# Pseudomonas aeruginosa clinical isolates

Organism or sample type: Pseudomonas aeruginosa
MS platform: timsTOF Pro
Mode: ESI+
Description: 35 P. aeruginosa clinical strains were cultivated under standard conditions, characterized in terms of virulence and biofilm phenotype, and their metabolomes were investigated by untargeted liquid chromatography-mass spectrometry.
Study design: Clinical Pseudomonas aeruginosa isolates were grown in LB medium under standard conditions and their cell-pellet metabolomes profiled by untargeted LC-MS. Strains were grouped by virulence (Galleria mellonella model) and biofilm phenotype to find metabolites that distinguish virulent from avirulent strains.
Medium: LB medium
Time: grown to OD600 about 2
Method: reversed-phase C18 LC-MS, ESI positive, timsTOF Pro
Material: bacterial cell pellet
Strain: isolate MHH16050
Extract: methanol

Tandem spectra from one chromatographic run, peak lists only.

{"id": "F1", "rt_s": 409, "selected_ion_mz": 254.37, "peaks": [[110.39, 1.000], [84.58, 0.520], [56.83, 0.222], [83.61, 0.160], [86.62, 0.138], [70.73, 0.123], [136.20, 0.114], [91.53, 0.083], [119.30, 0.059], [77.64, 0.057], [93.51, 0.050], [111.39, 0.049]]}

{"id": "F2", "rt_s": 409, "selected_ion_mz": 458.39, "peaks": [[70.73, 1.000], [244.85, 0.846], [86.62, 0.356], [72.73, 0.303], [185.03, 0.158], [245.86, 0.093], [84.58, 0.080], [129.28, 0.071], [84.62, 0.068], [228.91, 0.059], [212.94, 0.047], [71.72, 0.044], [147.13, 0.043]]}

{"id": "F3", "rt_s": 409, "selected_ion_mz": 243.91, "peaks": [[86.62, 1.000], [70.73, 0.347], [120.32, 0.215], [84.58, 0.167], [130.22, 0.141], [69.74, 0.108], [157.59, 0.100], [84.62, 0.062], [103.43, 0.054], [71.72, 0.044], [194.94, 0.042]]}

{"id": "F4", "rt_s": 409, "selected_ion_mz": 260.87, "peaks": [[107.39, 1.000], [70.73, 0.723], [136.20, 0.373], [155.09, 0.218], [260.87, 0.135], [84.58, 0.122], [84.62, 0.122], [110.39, 0.109], [98.48, 0.105], [120.32, 0.102], [154.09, 0.089], [77.64, 0.086], [79.64, 0.083], [129.28, 0.081], [113.37, 0.080], [69.74, 0.075], [137.20, 0.074], [108.39, 0.071], [86.62, 0.066], [146.12, 0.056], [147.10, 0.048], [187.96, 0.043]]}

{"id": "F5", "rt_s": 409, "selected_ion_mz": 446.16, "peaks": [[70.73, 1.000], [84.58, 0.934], [147.13, 0.709], [102.44, 0.706], [130.22, 0.642], [72.73, 0.406], [110.39, 0.310], [86.62, 0.232], [240.83, 0.160], [257.85, 0.146], [142.17, 0.125], [101.46, 0.112], [228.91, 0.106], [106.40, 0.096], [216.89, 0.095], [244.86, 0.095], [314.54, 0.091], [173.04, 0.085], [55.84, 0.084], [234.87, 0.077], [71.72, 0.077], [84.62, 0.076]]}

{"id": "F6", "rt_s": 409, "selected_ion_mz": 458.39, "peaks": [[70.73, 1.000], [244.86, 0.719], [86.62, 0.327], [72.73, 0.294], [84.62, 0.131], [185.03, 0.087], [84.58, 0.078], [102.44, 0.075], [245.86, 0.058], [228.91, 0.052]]}

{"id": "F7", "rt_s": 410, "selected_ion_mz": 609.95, "peaks": [[244.82, 1.000], [202.91, 0.787], [230.85, 0.769], [74.69, 0.482], [84.58, 0.388], [346.18, 0.373], [102.44, 0.326], [216.85, 0.297], [242.88, 0.267], [140.17, 0.159], [86.62, 0.149], [132.26, 0.148], [147.13, 0.141], [260.89, 0.121], [231.85, 0.092], [245.82, 0.086], [376.44, 0.083], [180.94, 0.083], [101.46, 0.079], [184.95, 0.075], [609.94, 0.075], [476.53, 0.067]]}

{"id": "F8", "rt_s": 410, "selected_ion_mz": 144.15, "peaks": [[144.15, 1.000], [77.64, 0.138], [91.53, 0.124], [115.33, 0.095], [105.40, 0.079], [142.15, 0.073], [89.53, 0.062], [117.33, 0.055], [102.43, 0.050], [128.23, 0.047], [127.24, 0.045], [117.32, 0.043], [72.73, 0.034], [95.50, 0.031], [78.64, 0.029], [116.32, 0.028], [103.43, 0.027], [65.74, 0.025], [144.12, 0.019], [141.15, 0.014]]}

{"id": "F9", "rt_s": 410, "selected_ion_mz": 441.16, "peaks": [[70.73, 1.000], [228.91, 0.541], [211.88, 0.188], [125.28, 0.128], [183.98, 0.085], [194.90, 0.072], [167.02, 0.072], [229.91, 0.043]]}

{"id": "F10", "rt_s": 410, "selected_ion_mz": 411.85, "peaks": [[212.90, 1.000], [70.73, 0.642], [72.73, 0.220], [116.34, 0.105], [171.07, 0.100], [213.90, 0.096], [198.96, 0.041]]}

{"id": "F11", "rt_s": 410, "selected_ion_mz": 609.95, "peaks": [[202.91, 1.000], [244.82, 0.973], [74.69, 0.751], [230.85, 0.744], [84.58, 0.743], [216.85, 0.607], [102.44, 0.473], [140.17, 0.442], [346.18, 0.390], [86.62, 0.362], [242.88, 0.299], [245.82, 0.206], [132.26, 0.186], [101.46, 0.178], [88.54, 0.177], [476.53, 0.177], [56.83, 0.176], [376.44, 0.175], [180.94, 0.162], [70.73, 0.158], [136.17, 0.121], [609.95, 0.117]]}

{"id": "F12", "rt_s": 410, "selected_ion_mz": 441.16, "peaks": [[70.73, 1.000], [228.91, 0.449], [211.88, 0.212], [125.27, 0.091], [183.98, 0.078], [167.02, 0.077], [194.90, 0.070], [229.91, 0.068], [86.62, 0.046]]}
